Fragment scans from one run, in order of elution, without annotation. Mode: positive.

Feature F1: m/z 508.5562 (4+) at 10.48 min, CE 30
146.094|2367  147.065|969  149.024|1137  155.099|1832  164.104|1078  168.107|1909  175.097|1899  177.112|10000  190.120|966  191.092|651  193.049|4167  199.125|3186  199.628|786  207.122|743  219.124|565  221.138|4790  221.640|786  228.128|747  229.652|749  235.118|1090  237.076|5801  238.079|584  243.152|2394  243.654|718  250.141|804  251.666|819  265.163|1846  272.155|611  279.145|696  281.102|569  283.176|1094  309.190|789  327.202|873  397.246|590  459.282|620  784.491|718

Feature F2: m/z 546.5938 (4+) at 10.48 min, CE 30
155.099|1782  168.107|742  175.097|935  177.112|10000  178.116|618  193.050|2264  199.125|3833  199.628|751  207.639|1232  221.139|5327  221.640|1302  229.652|2211  237.076|2603  243.152|2905  243.652|880  251.664|2172  252.167|657  256.164|634  265.164|1973  270.841|991  273.678|1541  283.175|1061  285.515|1054  295.692|897  300.190|872  309.191|786  314.866|652  317.704|891  327.202|970  353.218|663  532.002|919  532.336|974  635.390|892  679.414|629  723.439|753  828.516|648

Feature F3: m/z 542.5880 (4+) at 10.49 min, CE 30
149.023|823  155.099|2539  164.104|549  168.107|967  175.096|1227  177.112|10000  177.614|640  178.115|790  193.050|2025  194.053|761  199.125|4236  199.627|815  207.639|1188  221.139|6519  221.640|1078  229.652|1757  237.076|5381  238.079|2168  243.152|3015  243.653|873  251.665|1311  256.165|778  265.165|1934  270.840|869  273.678|899  281.102|914  283.175|1197  285.516|694  295.692|624  300.192|675  309.191|760  327.201|799  353.217|1016  533.298|802  533.797|614  829.522|682

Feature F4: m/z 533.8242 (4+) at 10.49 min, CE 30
153.599|331  155.099|2920  155.601|439  164.104|936  166.607|369  168.107|1520  175.097|995  175.612|432  177.112|10000  177.614|692  178.116|700  190.120|734  193.050|823  197.625|345  199.125|4070  199.627|815  219.123|412  221.139|4529  221.641|726  237.076|2264  238.079|623  239.149|447  243.152|1249  243.653|389  265.165|1091  281.102|466  283.175|1201  309.190|482  327.202|900  353.217|333  371.228|610  415.254|616  459.279|508  462.267|349  463.269|338  503.305|308

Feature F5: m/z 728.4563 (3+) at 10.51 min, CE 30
155.099|2013  168.107|851  175.096|1037  177.112|10000  199.125|2517  207.639|1536  221.139|4909  229.652|2597  243.152|2008  251.665|2491  265.164|1588  273.678|2181  283.175|911  295.691|974  309.191|857  314.867|921  317.704|904  353.217|1049  717.443|1617  717.777|949  722.781|5331  723.116|7552  723.450|3968  723.784|1651  728.456|8667  885.548|972  907.564|914  908.057|899  929.574|1082  930.082|1170  951.590|1457  952.091|1279  973.604|1001  974.108|1223  995.612|847  996.115|1029

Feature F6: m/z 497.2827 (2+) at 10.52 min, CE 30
73.029|419  87.044|757  88.023|1425  89.060|6577  90.063|327  103.039|321  110.036|10000  110.538|1490  133.086|3450  149.023|972  176.076|760  177.112|1005  193.049|2198  237.076|1307  251.119|587  273.133|714  281.102|2400  282.105|411  295.147|866  317.160|808  317.662|357  325.128|1787  325.673|436  339.173|758  347.686|753  348.188|334  361.186|650  369.154|1311  369.699|757  383.199|419  391.714|331  413.180|692  480.257|1323  480.758|643  488.770|955  489.270|621

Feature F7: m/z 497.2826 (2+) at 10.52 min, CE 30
73.029|519  87.044|889  88.023|1324  89.060|7471  103.039|389  110.036|10000  110.538|1082  133.086|3704  149.023|977  154.062|428  176.075|676  177.112|1135  193.050|2357  221.138|334  237.076|1278  251.121|504  255.086|293  273.133|796  281.102|2666  282.106|315  295.147|731  303.660|358  317.160|878  325.128|1991  325.672|528  339.172|850  339.675|353  347.686|591  361.186|627  369.155|1575  369.699|606  413.181|684  480.257|1481  480.758|754  488.770|1234  489.272|567

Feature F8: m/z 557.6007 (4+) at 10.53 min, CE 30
155.099|1876  164.104|528  168.107|744  175.097|990  177.112|10000  177.614|628  178.116|673  199.125|4219  199.627|666  207.639|1212  221.139|6313  221.640|1249  229.652|2130  230.154|684  243.152|2881  243.653|901  251.664|2191  252.167|549  256.164|856  265.165|2140  270.840|1143  271.174|519  273.678|1432  283.176|1164  285.516|1201  295.692|924  300.192|993  309.191|1044  314.866|692  317.704|616  327.201|736  353.217|814  371.228|630  397.246|552  679.417|634  723.441|601

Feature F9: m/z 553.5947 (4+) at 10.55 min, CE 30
155.099|1956  164.104|802  168.107|1069  175.097|944  177.112|10000  178.116|660  190.120|701  193.050|1875  199.125|4233  199.627|768  207.639|977  219.124|455  221.139|5859  221.640|1171  229.652|1766  237.076|5444  239.150|558  243.152|2715  243.653|615  251.665|1268  256.165|697  265.165|2064  270.840|543  273.678|775  283.175|1087  285.515|900  295.691|476  300.191|541  309.192|676  327.202|676  353.217|941  371.228|552  397.244|534  723.441|494  855.516|477  872.544|914

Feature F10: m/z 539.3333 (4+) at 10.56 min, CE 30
149.024|1138  155.099|1869  168.107|918  175.097|1508  177.112|10000  178.116|841  193.050|3391  199.125|4163  199.627|974  207.639|665  219.123|726  221.139|5566  221.641|840  228.128|768  229.652|2336  235.118|797  236.641|1389  237.076|3872  239.149|647  243.152|2062  243.653|687  251.666|1654  258.654|767  265.165|1453  273.679|1337  283.176|1166  285.516|817  295.692|735  300.192|782  309.190|1043  314.867|838  317.705|576  327.202|865  531.339|660  828.515|1047  886.545|759

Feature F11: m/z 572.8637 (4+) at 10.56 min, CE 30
164.104|765  175.097|953  177.112|10000  199.125|3997  199.627|728  207.638|1254  221.139|6289  221.640|1132  229.652|2544  243.152|2957  243.654|724  251.665|2007  265.165|1935  270.840|1415  273.678|1306  283.175|927  285.516|1743  285.851|724  295.691|1404  309.192|865  314.866|1099  317.704|775  335.217|781  353.217|979  564.353|1787  564.602|2457  564.853|2173  565.103|757  568.609|1444  568.859|2859  569.109|1665  569.360|929  679.086|1005  679.418|842  753.468|770  775.994|768

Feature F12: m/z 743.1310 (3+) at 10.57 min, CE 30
155.099|1351  175.097|897  177.112|7246  199.125|2417  207.639|1265  221.139|3696  229.652|2568  243.152|1749  251.665|1843  265.165|711  273.679|2314  274.180|752  283.176|908  285.516|879  295.691|1064  309.191|750  317.705|1006  731.779|1176  737.457|6431  737.791|7124  738.128|2983  738.458|778  743.133|10000  886.050|777  907.559|1394  908.063|706  929.577|1110  930.082|804  951.592|1476  952.096|994  960.597|759  973.608|883  974.112|778  995.614|957  1048.654|798  1092.685|729

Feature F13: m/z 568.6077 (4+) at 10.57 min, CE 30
164.105|632  168.107|841  175.097|745  177.112|10000  178.116|704  193.050|5049  199.125|3721  199.627|880  207.639|1345  219.123|602  221.139|5884  221.640|820  229.652|1807  237.076|4482  238.079|675  243.151|2666  243.653|1003  251.665|1973  256.164|743  265.165|1844  270.840|1041  273.678|1523  283.175|1030  285.516|1063  295.691|919  300.191|620  305.866|545  309.192|891  314.867|532  317.705|822  327.201|832  353.217|726  371.227|623  397.243|526  679.417|564  723.440|519

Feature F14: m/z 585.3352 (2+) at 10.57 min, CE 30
87.044|1343  88.023|256  89.060|6592  102.068|354  110.036|1526  117.091|325  124.080|222  131.070|309  133.086|4048  134.089|265  149.023|2261  155.099|207  177.112|1504  193.050|10000  194.053|787  199.125|236  207.638|260  221.138|796  229.652|388  237.076|8560  238.079|829  243.151|276  251.665|349  265.164|266  273.677|245  281.102|715  325.129|498  369.155|423  567.815|254  576.822|1245  577.324|441  585.337|649  899.547|226  916.568|862  917.574|296  960.589|524

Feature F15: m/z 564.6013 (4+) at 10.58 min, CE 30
155.099|2191  164.105|673  168.107|942  175.096|945  177.112|10000  178.115|706  190.120|670  193.050|926  199.125|4480  199.627|734  207.639|1203  221.139|6445  221.640|733  229.652|1769  230.153|496  237.076|2010  238.080|720  239.149|496  243.152|3093  243.653|597  251.665|1471  256.164|675  265.164|2284  270.840|963  273.678|1172  281.102|1068  283.175|1154  285.516|1052  295.691|720  300.191|641  309.191|966  327.201|773  353.217|785  371.228|534  397.243|490  561.096|526

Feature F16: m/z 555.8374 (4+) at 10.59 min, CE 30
155.099|2781  155.601|524  164.104|886  166.607|331  168.107|1594  168.608|307  175.097|947  177.112|10000  177.614|456  178.115|634  190.120|781  193.049|373  197.626|388  199.125|4177  199.627|930  219.123|468  221.139|4961  221.640|881  235.814|293  237.076|793  238.079|330  239.149|465  243.152|1876  243.652|459  265.165|1122  281.102|465  283.175|1155  309.191|489  327.202|930  353.216|415  371.228|572  415.255|557  459.281|383  503.304|302  547.332|280  723.441|277

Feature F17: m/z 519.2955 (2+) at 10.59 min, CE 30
73.029|640  87.044|1031  88.023|1334  89.060|6992  103.039|609  110.036|10000  110.538|1267  133.086|3950  149.024|825  154.063|418  176.076|633  177.112|1115  193.050|2174  198.089|352  237.076|1367  251.121|393  273.134|546  281.102|2566  282.105|383  295.146|530  317.160|650  325.128|1649  325.673|351  339.173|680  347.686|530  361.186|901  369.155|1248  369.699|822  383.198|616  391.712|524  413.181|598  413.725|323  502.271|1107  502.772|497  510.783|1080  511.285|627

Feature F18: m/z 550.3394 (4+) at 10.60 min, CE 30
155.099|2239  155.601|549  164.105|657  168.107|936  175.097|1580  177.112|10000  177.614|620  178.116|562  191.092|667  193.050|554  199.125|3770  199.628|876  207.639|836  219.124|652  221.139|5654  221.640|1042  229.652|1577  235.118|559  236.643|760  237.076|1109  243.152|2291  243.652|527  251.665|1610  258.655|740  265.165|1261  270.841|764  273.680|859  283.175|1130  285.517|784  295.691|553  300.192|712  309.191|694  314.868|538  327.203|802  353.217|679  397.244|572

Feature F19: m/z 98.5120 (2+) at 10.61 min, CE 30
55.055|958  56.943|1101  57.544|823  57.936|2243  68.089|5484  70.066|1789  71.050|1274  72.938|2095  79.055|3153  81.070|10000  87.004|4048  88.005|1347  90.948|1224  91.209|755  113.964|2664  131.975|2034  155.644|896  163.008|876

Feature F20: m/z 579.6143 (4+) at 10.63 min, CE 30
164.104|623  168.107|736  175.096|977  177.112|10000  177.614|551  178.116|718  199.125|3745  199.627|903  207.639|1187  221.139|6616  221.640|1367  229.652|2445  243.152|2773  243.653|726  251.665|2120  252.166|611  256.165|648  265.165|2377  270.841|1342  271.174|598  273.678|1375  283.175|1112  285.516|1243  285.850|593  295.691|1026  300.191|1115  309.191|790  314.866|737  317.704|836  320.542|535  327.202|641  353.217|894  397.242|640  679.419|685  723.444|628  784.485|551

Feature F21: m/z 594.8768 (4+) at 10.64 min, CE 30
168.107|1110  175.097|1241  177.112|10000  199.125|3794  207.639|1465  221.139|6309  221.640|986  229.652|2317  243.152|2656  251.665|2412  256.164|1071  265.165|1868  270.840|876  271.174|939  273.678|1973  283.175|1069  285.516|1406  291.192|1011  295.692|1273  300.191|1256  314.866|841  317.706|1052  339.717|795  353.217|1019  586.368|1760  586.616|2250  586.866|1053  590.621|2194  590.872|3999  591.123|2739  591.372|974  714.119|994  723.446|988  728.794|880  753.471|894  872.548|853

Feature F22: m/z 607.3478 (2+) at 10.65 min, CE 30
87.044|1160  88.023|319  89.060|5591  102.068|395  110.036|1564  117.091|301  124.081|218  131.070|269  133.086|3838  134.089|201  149.023|2198  175.096|221  177.112|1244  193.050|10000  194.053|723  199.125|289  207.639|237  221.138|643  229.652|249  237.076|8579  238.079|762  243.152|374  251.665|250  265.165|209  273.677|249  281.102|698  325.129|561  369.154|445  589.830|254  598.836|1155  599.337|550  607.350|1089  943.573|211  960.595|740  961.594|257  1004.621|426

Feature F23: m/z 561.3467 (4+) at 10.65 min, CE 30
155.099|2019  168.107|1016  175.097|1019  177.112|10000  177.614|597  178.116|706  190.120|572  191.092|834  193.050|3352  199.125|3484  207.639|994  221.139|4814  221.640|1005  229.652|2054  230.154|654  235.118|785  236.641|886  237.076|7036  243.152|2202  251.665|1333  252.166|634  256.165|584  258.655|1132  265.166|1350  273.678|1181  281.103|657  283.176|1265  300.193|644  309.192|856  317.705|613  327.204|811  353.217|767  371.229|586  872.550|1105  886.520|881  930.578|1103

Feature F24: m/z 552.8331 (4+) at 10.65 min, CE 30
153.083|646  155.099|2444  164.105|617  168.107|592  175.097|1958  177.112|10000  178.115|566  184.102|576  190.121|1156  191.091|822  193.050|2561  199.125|3809  199.628|663  207.639|439  219.123|793  221.139|5845  221.641|973  228.128|622  229.652|984  235.118|660  237.076|5142  239.149|530  243.151|1906  243.654|479  250.140|518  251.666|629  265.165|1703  272.154|439  273.677|599  281.102|759  283.175|1107  309.190|803  327.201|840  353.217|583  784.493|472  872.540|511

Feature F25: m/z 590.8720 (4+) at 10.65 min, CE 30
168.107|1041  175.096|1107  177.112|10000  193.050|6436  194.053|669  199.125|3540  199.627|776  207.639|1152  221.139|5918  221.640|836  229.652|2137  237.076|7012  238.080|1042  243.152|2408  243.652|877  251.665|2183  265.165|1989  270.841|958  273.678|1418  283.176|1095  285.516|1031  295.691|867  300.191|648  309.191|997  314.867|628  317.706|742  320.542|802  327.202|934  343.166|2969  353.216|942  397.246|649  585.359|1550  585.695|661  679.413|625  723.445|691  767.470|963

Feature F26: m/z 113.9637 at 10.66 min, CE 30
67.813|10000  72.172|1053  83.842|1036  97.426|5063  105.905|969

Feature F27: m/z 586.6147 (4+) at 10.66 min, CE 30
164.105|731  168.107|966  175.097|1009  177.112|10000  178.116|662  190.120|688  193.050|1025  199.125|4260  199.627|899  207.639|1031  221.139|6094  221.640|1174  229.652|1930  237.076|2048  238.080|682  243.152|2566  243.653|703  251.665|1581  256.165|743  265.165|1979  270.840|1188  273.678|1121  281.102|1140  282.105|528  283.175|1149  285.516|939  295.691|653  300.191|685  309.192|791  314.867|550  317.704|579  327.201|769  353.217|873  371.228|516  397.244|591  583.112|518

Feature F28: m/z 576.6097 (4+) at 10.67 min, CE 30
168.107|848  175.096|1598  177.112|10000  178.115|703  193.050|1880  199.125|3271  207.639|759  219.123|680  221.139|5244  221.640|782  229.652|1241  235.118|699  236.641|682  237.076|4277  243.152|2012  251.665|1525  258.655|749  265.165|1439  270.840|771  273.678|934  281.102|2651  283.175|1073  285.515|655  309.192|676  325.129|773  327.201|791  567.846|939  568.098|1111  568.349|920  572.105|1046  572.354|1886  572.605|871  576.613|633  738.449|646  872.547|639  916.564|738

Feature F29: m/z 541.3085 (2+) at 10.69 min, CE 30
80.055|367  87.044|1547  88.023|1173  89.060|8711  102.068|333  103.039|927  110.036|10000  110.538|844  133.086|4763  149.023|927  154.062|456  176.076|884  177.112|1680  193.050|2345  221.138|421  237.076|1356  251.176|573  273.133|456  281.102|2407  295.147|495  317.160|786  325.128|2008  325.673|381  339.173|573  347.686|714  361.187|553  369.154|1189  369.698|618  383.199|439  391.712|659  413.181|861  413.725|488  524.283|901  524.785|368  532.796|1420  533.298|693

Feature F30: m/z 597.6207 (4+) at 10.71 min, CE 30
164.104|657  168.107|1061  175.096|1027  177.112|10000  178.116|587  190.120|536  193.050|1116  199.125|3452  199.627|683  207.639|1282  219.123|509  221.139|6006  221.640|1063  229.652|1644  237.076|2214  243.152|3152  243.653|558  251.665|1431  256.165|577  265.165|1932  270.840|1163  271.175|429  273.678|903  281.103|434  283.175|1077  285.515|922  295.691|710  300.192|855  300.525|467  309.191|753  314.866|498  327.201|682  353.217|741  397.243|600  594.117|510  960.592|565

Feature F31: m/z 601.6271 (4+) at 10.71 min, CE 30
168.107|772  175.097|856  177.112|10000  178.115|690  199.125|4009  199.627|630  207.639|1589  221.139|6304  221.640|981  229.652|2352  230.154|604  239.149|546  243.151|2913  243.653|743  251.665|2245  252.167|552  256.164|920  265.165|1974  270.840|1243  273.678|1685  283.175|1313  285.516|1235  295.691|1384  299.140|2263  300.191|1099  300.526|609  309.191|807  314.866|875  317.705|887  327.201|811  329.542|606  339.717|590  353.218|935  397.243|624  723.448|670  784.492|637

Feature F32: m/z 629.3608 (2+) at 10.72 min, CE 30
87.044|1186  88.023|358  89.060|5718  90.063|210  102.067|267  110.036|2095  117.091|387  131.070|272  133.086|4116  149.023|2402  177.112|1323  193.050|10000  194.053|711  207.639|206  221.139|579  229.652|374  237.076|9526  238.079|781  243.152|236  251.665|327  281.102|882  325.128|566  325.673|215  369.155|399  611.845|251  620.849|1267  621.350|560  629.361|1422  1004.623|657  1005.620|274  1048.649|357

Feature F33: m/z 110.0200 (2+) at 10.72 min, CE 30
50.628|9408  54.567|9068  67.288|9476  85.973|10000

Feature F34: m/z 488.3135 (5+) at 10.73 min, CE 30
168.107|1321  177.112|10000  193.049|1191  199.125|4236  199.627|854  207.638|815  221.139|6685  221.640|1203  222.142|877  229.653|2095  237.076|1670  239.148|848  243.151|3438  243.653|829  251.665|1669  256.164|987  265.164|1714  270.840|1229  273.678|1381  279.840|803  283.175|1016  285.516|2002  295.691|1090  300.527|842  314.867|1741  317.704|1248  320.541|818  327.202|983  329.542|1076  339.718|1014  371.229|835  547.333|837  591.362|888  635.387|810  652.411|1051  696.443|861

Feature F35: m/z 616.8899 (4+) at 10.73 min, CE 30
175.097|1016  177.112|10000  199.125|2979  207.639|1157  221.139|5713  229.652|2489  243.151|2549  251.665|2032  256.164|794  265.165|1611  270.840|1153  273.678|2095  283.175|898  285.516|1304  291.191|867  295.691|1230  300.191|1307  305.867|1114  309.192|852  314.867|1011  317.705|1005  320.541|922  608.380|1678  608.629|2544  608.880|1377  612.635|4414  612.885|5596  613.136|3403  613.387|1418  616.893|1292  743.471|886  753.469|842  758.144|804  775.483|821  797.997|771  819.513|973

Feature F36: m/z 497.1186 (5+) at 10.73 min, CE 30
175.096|541  177.112|10000  178.116|607  190.120|948  199.125|3657  199.627|809  207.639|870  221.139|4968  221.641|898  229.652|948  230.154|545  243.152|2302  251.664|1703  265.165|1685  270.840|847  271.173|530  273.677|1143  283.176|1014  285.516|1030  295.692|850  305.867|807  306.700|607  309.191|632  314.866|1067  317.704|836  327.203|880  335.219|537  353.217|594  371.230|829  480.278|584  487.107|645  490.309|629  490.510|956  591.368|818  612.636|546  612.886|531

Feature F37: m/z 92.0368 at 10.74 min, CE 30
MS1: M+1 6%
50.956|2321  52.019|10000  89.002|6040

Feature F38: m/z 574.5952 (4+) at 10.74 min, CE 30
164.105|710  168.107|2205  175.096|1666  177.112|10000  177.613|661  178.116|568  190.120|970  191.091|1191  193.050|2983  199.126|3855  199.627|850  206.116|646  207.639|802  219.123|586  221.139|6074  221.640|714  228.128|621  229.652|1271  235.117|733  237.076|8462  241.491|544  243.151|2903  250.140|613  251.665|610  265.165|1921  273.680|575  281.102|1078  283.175|1460  327.202|815  353.217|1138  378.230|562  618.343|515  646.059|542  772.167|626  787.476|519  916.567|582

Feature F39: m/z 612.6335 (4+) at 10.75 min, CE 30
168.107|367  175.096|634  177.112|6147  178.116|337  193.050|2891  199.125|1992  199.627|391  207.639|685  219.123|320  221.139|4006  221.641|537  229.652|1443  237.076|10000  238.079|1525  239.149|327  243.151|1549  251.664|1322  256.165|477  265.164|1011  270.840|919  273.678|895  281.102|677  283.175|684  285.516|642  295.691|691  300.191|539  305.867|483  309.191|536  314.866|508  317.704|452  327.201|551  353.217|434  371.228|333  397.243|356  723.438|420  767.462|366

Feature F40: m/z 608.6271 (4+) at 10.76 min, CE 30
168.107|886  175.097|1210  177.112|10000  178.116|723  180.102|9673  182.081|653  193.050|1076  199.125|3669  199.627|723  207.639|1076  221.139|5508  221.640|641  229.652|1659  237.076|1409  243.152|2598  243.654|676  251.664|1406  265.165|1838  270.840|906  273.678|1113  281.102|701  283.175|1021  285.515|842  287.138|688  295.690|736  300.191|688  303.171|6997  309.190|836  314.866|600  317.151|675  325.129|801  327.201|696  353.219|715  484.244|3914  605.121|1059  605.372|791

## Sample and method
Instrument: Thermo Scientific Q Exactive Plus
Repository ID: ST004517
